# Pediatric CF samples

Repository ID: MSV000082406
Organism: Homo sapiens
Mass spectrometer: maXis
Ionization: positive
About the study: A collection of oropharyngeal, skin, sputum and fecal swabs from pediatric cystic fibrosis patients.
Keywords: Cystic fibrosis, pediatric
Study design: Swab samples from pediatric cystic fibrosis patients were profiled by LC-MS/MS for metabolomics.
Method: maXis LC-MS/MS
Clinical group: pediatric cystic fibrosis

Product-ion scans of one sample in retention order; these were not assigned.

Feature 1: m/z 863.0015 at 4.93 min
mz_array <- c(229.1535, 748.9257, 863.0058, 749.4153, 685.4000, 681.4399, 357.2105, 628.3547, 324.2213, 612.1208, 692.8992, 262.1117, 294.8331, 680.4507, 720.1428, 330.1768, 563.9088, 321.1891, 339.1955, 231.1536, 466.2450, 688.6868, 477.7682, 861.3510, 226.1413, 293.1357, 261.1036, 525.3024)
intensity_array <- c(100, 29, 25, 14, 14, 10, 9, 8, 8, 8, 7, 7, 7, 7, 7, 6, 6, 6, 6, 6, 6, 6, 6, 6, 6, 6, 5, 5)

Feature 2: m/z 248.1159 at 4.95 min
mz_array <- c(203.1121, 201.0966, 204.1107, 185.1026, 205.1074, 199.0459, 219.1094, 215.0201, 229.0939, 151.0786, 213.1185, 230.1170, 221.0670, 202.0224, 157.0686, 200.0493, 239.0761, 215.0675, 149.0794, 143.0984, 203.1789, 176.0922, 237.0493, 237.0923, 223.0822, 147.0499, 169.9901, 173.0971)
intensity_array <- c(100, 21, 18, 14, 14, 13, 11, 10, 9, 8, 8, 8, 8, 8, 7, 7, 7, 6, 6, 6, 6, 6, 6, 6, 6, 6, 6, 6)

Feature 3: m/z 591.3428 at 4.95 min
mz_array <- c(353.2252, 261.1100, 354.2328, 371.2270, 262.1133, 335.2046, 133.0831, 271.1410, 372.2356, 388.2024, 337.0984, 231.1088, 89.0640, 387.2034, 213.0951, 295.1259, 134.0898, 241.1335, 253.1210, 211.1002, 373.2263, 336.2054, 239.1410, 359.0612, 146.0690, 481.2539, 337.1655, 187.1032)
intensity_array <- c(100, 90, 27, 15, 14, 14, 11, 10, 8, 6, 5, 5, 5, 5, 4, 4, 4, 4, 4, 4, 4, 3, 3, 3, 3, 3, 3, 3)

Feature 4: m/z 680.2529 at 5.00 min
mz_array <- c(365.1357, 337.1057, 366.1377, 338.1066, 133.0844, 353.2274, 445.2286, 367.1400, 177.1143, 443.1950, 613.3376, 375.2124, 265.1671, 369.1931, 371.2289, 207.1324)
intensity_array <- c(100, 57, 27, 15, 8, 7, 5, 5, 3, 3, 2, 2, 2, 2, 2, 2)

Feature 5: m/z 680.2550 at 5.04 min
mz_array <- c(365.1349, 337.1036, 366.1395, 338.1084, 367.1378)
intensity_array <- c(100, 54, 21, 11, 7)

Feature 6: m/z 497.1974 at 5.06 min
mz_array <- c(261.1075, 437.1818, 117.0703, 175.1115, 317.1327, 262.1120, 259.0986, 497.1971, 263.1119, 145.1039, 378.1760, 129.0717, 135.0452, 295.0961, 377.1541, 306.0959, 263.1892, 349.9882, 438.1761, 151.1129, 283.0805, 287.1252, 312.1367, 359.0936, 197.0942, 233.0823, 453.1890, 164.9151)
intensity_array <- c(100, 33, 17, 16, 11, 11, 10, 8, 8, 8, 7, 6, 6, 6, 6, 6, 6, 6, 6, 6, 6, 6, 6, 6, 5, 5, 5, 5)

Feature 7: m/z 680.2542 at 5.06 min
mz_array <- c(365.1350, 337.1011, 366.1384, 338.1076, 367.1359, 239.1393)
intensity_array <- c(100, 54, 20, 13, 2, 2)

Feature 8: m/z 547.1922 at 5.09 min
mz_array <- c(337.1034, 338.1103, 233.0754, 339.1037, 307.1464, 335.1766, 311.0897, 234.0791, 545.3552, 525.0806, 251.1230, 240.0789, 187.1119, 152.0825, 545.3215, 179.0225, 209.0501, 225.0716, 336.1790, 426.8998, 160.0807, 235.0851, 259.0934, 470.9579, 262.1323, 259.0507, 336.2192, 431.2066)
intensity_array <- c(100, 31, 18, 5, 5, 5, 5, 5, 4, 4, 4, 4, 4, 3, 3, 3, 3, 3, 3, 3, 3, 3, 3, 3, 3, 3, 3, 3)

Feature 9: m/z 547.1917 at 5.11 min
mz_array <- c(337.1029, 338.1021, 233.0776, 365.1348, 148.0502, 348.1141, 237.1412, 259.0887, 114.0182, 131.0838, 141.0937, 421.1119, 429.9914, 143.0908, 289.7398, 287.1222)
intensity_array <- c(100, 25, 11, 4, 3, 3, 2, 2, 2, 2, 2, 2, 2, 2, 2, 2)

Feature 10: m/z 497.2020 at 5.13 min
mz_array <- c(259.0929, 261.1090, 497.2044, 260.0963, 262.1182, 437.1796, 337.1071, 377.1537, 235.1383, 317.1360, 322.1395, 325.8926, 184.0732, 137.0958, 175.1130, 315.0758, 197.0161, 222.1418, 121.0647, 378.1530, 145.0978, 261.1848, 259.0413, 287.1039, 317.1025)
intensity_array <- c(100, 61, 12, 10, 6, 4, 4, 4, 4, 3, 3, 3, 3, 3, 2, 2, 2, 2, 2, 2, 2, 2, 2, 2, 2)

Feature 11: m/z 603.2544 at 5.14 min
mz_array <- c(365.1338, 261.1092, 366.1391, 259.0923, 260.0942, 337.1050, 291.1552, 163.0760, 556.3116, 365.1895, 262.1168, 337.0467, 138.9704, 300.1227, 435.0273, 276.0984, 337.0772, 366.1906, 200.1053, 424.4708, 349.0864, 209.0759, 145.0260, 419.8841, 470.1129, 302.1780, 440.4372)
intensity_array <- c(100, 19, 16, 13, 8, 6, 5, 5, 3, 3, 3, 3, 3, 3, 3, 3, 2, 2, 2, 2, 2, 2, 2, 2, 2, 2, 2)

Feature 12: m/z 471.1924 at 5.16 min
mz_array <- c(261.1089, 233.0771, 259.0913, 301.0939, 260.0953, 262.1083, 263.0786, 279.1166, 287.1135, 255.1188, 139.1109, 149.0562, 85.0613, 178.0299, 450.1157, 376.1879, 165.1172, 372.8725, 365.0879, 200.0489, 337.2318, 147.0326, 234.0718, 313.2000, 105.0305, 337.0983, 114.9532, 370.7844)
intensity_array <- c(100, 30, 17, 13, 13, 12, 9, 7, 7, 7, 7, 7, 7, 7, 6, 6, 6, 6, 6, 5, 5, 5, 5, 5, 5, 5, 5, 5)

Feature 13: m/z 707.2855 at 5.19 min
mz_array <- c(365.1332, 366.1420, 705.4308, 693.9656, 161.0973, 556.0040, 261.1091, 338.1096, 337.0953, 332.0767, 193.1184, 433.2458, 233.0765, 131.0850, 397.0274, 229.1608, 366.6673, 547.7428, 524.7932, 465.0014, 576.0316, 554.7457, 680.4186, 87.0450, 177.1128, 260.1528, 503.0997, 547.2354)
intensity_array <- c(100, 22, 11, 7, 7, 7, 7, 7, 6, 6, 6, 6, 6, 5, 5, 5, 5, 5, 5, 5, 5, 5, 5, 5, 4, 4, 4, 4)

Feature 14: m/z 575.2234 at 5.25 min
mz_array <- c(337.1018, 261.1096, 365.1353, 338.1067, 366.1384, 262.1133, 259.0948, 233.0768, 365.0992, 335.2241, 337.1870, 336.2347, 263.1240, 385.1011)
intensity_array <- c(100, 51, 40, 11, 9, 9, 6, 3, 3, 3, 2, 2, 2, 2)

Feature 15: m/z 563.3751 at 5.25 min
mz_array <- c(563.3726, 337.1068, 351.2122, 352.0495, 335.2225, 338.1129, 182.0643, 154.9993, 523.2704, 341.1665, 325.1917, 105.0320, 547.3763, 463.2917, 163.0719, 335.1785, 261.0873, 478.9398, 235.1060, 333.1667, 117.0661, 251.1069, 386.2013, 326.1030, 110.8456, 410.8208, 376.8484, 194.9343)
intensity_array <- c(100, 20, 5, 4, 4, 4, 4, 3, 3, 3, 3, 3, 3, 3, 3, 3, 3, 3, 2, 2, 2, 2, 2, 2, 2, 2, 2, 2)

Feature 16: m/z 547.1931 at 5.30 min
mz_array <- c(337.1033, 233.0790, 338.1069, 261.1084, 177.1132, 149.0597, 384.1222, 435.8484, 339.1070, 291.1594, 533.2680, 387.1978, 460.1903, 337.1725)
intensity_array <- c(100, 16, 13, 6, 5, 3, 2, 2, 2, 2, 2, 2, 2, 2)

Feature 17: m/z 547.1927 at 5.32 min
mz_array <- c(337.1042, 338.1076, 233.0775, 339.1146, 150.0433, 234.0780, 503.1874, 258.1217, 261.1031, 243.1065, 279.1511, 309.1520, 162.0707, 403.2040)
intensity_array <- c(100, 19, 14, 3, 2, 2, 2, 2, 2, 2, 2, 2, 2, 2)

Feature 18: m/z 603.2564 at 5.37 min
mz_array <- c(365.1342, 261.1086, 366.1404, 262.1128, 337.1038, 367.1431, 367.1095, 299.1547, 338.1070, 149.0620, 159.0883, 243.0881, 311.2190, 230.0285, 179.1011, 351.2089, 177.1078, 321.2023, 362.0770, 263.1124, 217.1662, 319.1606, 219.1072, 259.0966, 349.1495, 165.0959, 419.1446, 447.0076)
intensity_array <- c(100, 23, 18, 12, 9, 7, 7, 4, 4, 4, 4, 4, 4, 4, 3, 3, 3, 3, 3, 3, 3, 3, 3, 3, 3, 3, 3, 3)

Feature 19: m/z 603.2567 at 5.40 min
mz_array <- c(365.1321, 366.1369, 261.1103, 337.1034, 149.0610, 262.1125, 521.1366, 265.1418, 298.7211, 153.0910, 306.1045, 228.1576, 143.1067, 233.0766, 332.1045, 286.8791, 381.1815, 362.1939, 363.1677, 601.3667, 105.0313, 310.9872, 163.0758, 177.0748, 300.9144, 339.1598, 448.9624, 573.3260)
intensity_array <- c(100, 20, 17, 11, 6, 5, 5, 5, 4, 3, 3, 3, 3, 3, 3, 3, 3, 3, 3, 3, 3, 3, 3, 3, 3, 3, 3, 3)

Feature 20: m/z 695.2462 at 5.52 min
mz_array <- c(365.1350, 353.0984, 366.1385, 354.1005, 367.1377, 355.1006, 337.1011, 338.1146)
intensity_array <- c(100, 94, 23, 17, 4, 4, 3, 3)

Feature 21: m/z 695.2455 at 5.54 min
mz_array <- c(365.1333, 353.0980, 366.1360, 354.1010, 337.1042, 243.0939, 381.1351, 133.0861, 365.0946, 382.1276, 353.2321, 413.1138, 365.1902, 355.1029, 367.1112, 569.6591, 383.1302, 338.1048, 457.2262, 364.1784, 447.2409, 562.2793, 663.9107, 381.1968, 343.1600, 549.2361, 117.0702, 299.9850)
intensity_array <- c(100, 95, 23, 14, 10, 7, 7, 6, 6, 5, 5, 4, 4, 4, 4, 4, 4, 4, 3, 3, 3, 3, 3, 3, 3, 3, 3, 3)

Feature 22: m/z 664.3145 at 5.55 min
mz_array <- c(353.0987, 337.1040, 354.1012, 227.1382, 338.1075, 321.2018, 169.0974, 149.0587, 185.1293, 287.1679, 353.0454)
intensity_array <- c(100, 46, 13, 8, 7, 5, 4, 4, 3, 2, 2)

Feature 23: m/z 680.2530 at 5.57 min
mz_array <- c(365.1335, 337.1031, 366.1377, 353.1004, 338.1067, 367.1452)
intensity_array <- c(100, 43, 22, 13, 10, 2)

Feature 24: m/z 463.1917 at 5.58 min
mz_array <- c(463.1890, 347.1118, 233.0828, 287.9856, 348.1109, 429.0106, 123.0769, 233.0605, 294.9308, 240.0859, 355.9844, 197.0145, 105.0523, 124.1234, 171.1115, 199.0686, 437.0142, 249.1123, 261.1050, 271.1172, 279.1034, 202.1056, 379.0940, 454.8117, 163.0987, 337.1072, 345.1928, 185.1056)
intensity_array <- c(100, 25, 14, 7, 6, 6, 6, 6, 6, 6, 6, 5, 5, 5, 5, 5, 5, 5, 5, 5, 5, 5, 5, 5, 5, 4, 4, 4)

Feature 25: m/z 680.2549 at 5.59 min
mz_array <- c(365.1346, 337.1031, 366.1402, 338.1056, 353.0949, 367.1375)
intensity_array <- c(100, 39, 26, 9, 7, 3)

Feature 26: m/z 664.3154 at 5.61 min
mz_array <- c(353.0983, 337.1029, 338.1075, 354.1019, 335.2138, 227.1438, 365.1405, 149.0580, 319.1821, 287.1672, 335.1805, 203.1374, 366.1381, 151.0744, 336.2114, 333.2090)
intensity_array <- c(100, 99, 18, 17, 15, 8, 5, 5, 4, 4, 3, 3, 3, 2, 2, 2)

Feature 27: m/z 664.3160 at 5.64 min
mz_array <- c(353.0983, 337.1030, 335.2192, 338.1108, 227.1400, 354.1015, 149.0574, 407.2034, 365.1383, 319.1934, 209.1268, 287.1649, 351.2244, 347.1872, 169.0988, 155.0656, 222.1851, 302.1601, 353.6799, 337.0443, 439.4108, 332.1908, 286.0515, 163.0825, 289.1797, 177.0506, 393.2247, 241.1210)
intensity_array <- c(100, 80, 17, 13, 8, 8, 7, 7, 6, 5, 4, 4, 4, 3, 3, 3, 3, 3, 3, 3, 3, 3, 3, 2, 2, 2, 2, 2)

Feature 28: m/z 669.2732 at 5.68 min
mz_array <- c(353.0971, 669.2754, 337.1023, 549.2245, 609.2499, 354.1008, 338.1044, 550.2328, 227.1377, 489.2213, 365.1426, 610.2560, 347.1768, 417.2462, 107.0864, 578.8773, 151.0789, 611.2566, 562.8046, 511.0578, 291.1063, 139.1115, 370.1185, 295.1039, 313.2035, 181.0977, 355.2385, 301.2314)
intensity_array <- c(100, 88, 78, 40, 37, 31, 29, 22, 18, 16, 14, 14, 12, 11, 11, 9, 9, 9, 9, 8, 8, 8, 8, 8, 8, 7, 7, 7)

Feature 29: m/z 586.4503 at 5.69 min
mz_array <- c(337.1032, 338.1075, 339.1088, 269.1340, 337.2046, 219.0519, 270.1401, 352.1315, 347.1610, 89.0622, 582.0999, 347.2005, 349.2011, 287.0865, 346.1665)
intensity_array <- c(100, 34, 11, 3, 3, 3, 3, 2, 2, 2, 2, 2, 2, 2, 2)

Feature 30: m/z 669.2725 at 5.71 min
mz_array <- c(337.1042, 669.2692, 353.0960, 549.2275, 609.2557, 610.2520, 338.1097, 209.1296, 169.1037, 399.1641, 309.1547, 371.2112, 550.2864, 547.0820, 257.0666, 269.1336, 238.1594, 346.6977, 99.0443, 133.0883, 223.0924, 313.0251, 420.8036, 550.2374, 95.0498, 383.0394, 193.0893, 361.1725)
intensity_array <- c(100, 62, 33, 26, 17, 15, 13, 10, 10, 8, 7, 7, 7, 6, 6, 6, 6, 6, 6, 6, 6, 6, 6, 6, 5, 5, 5, 5)
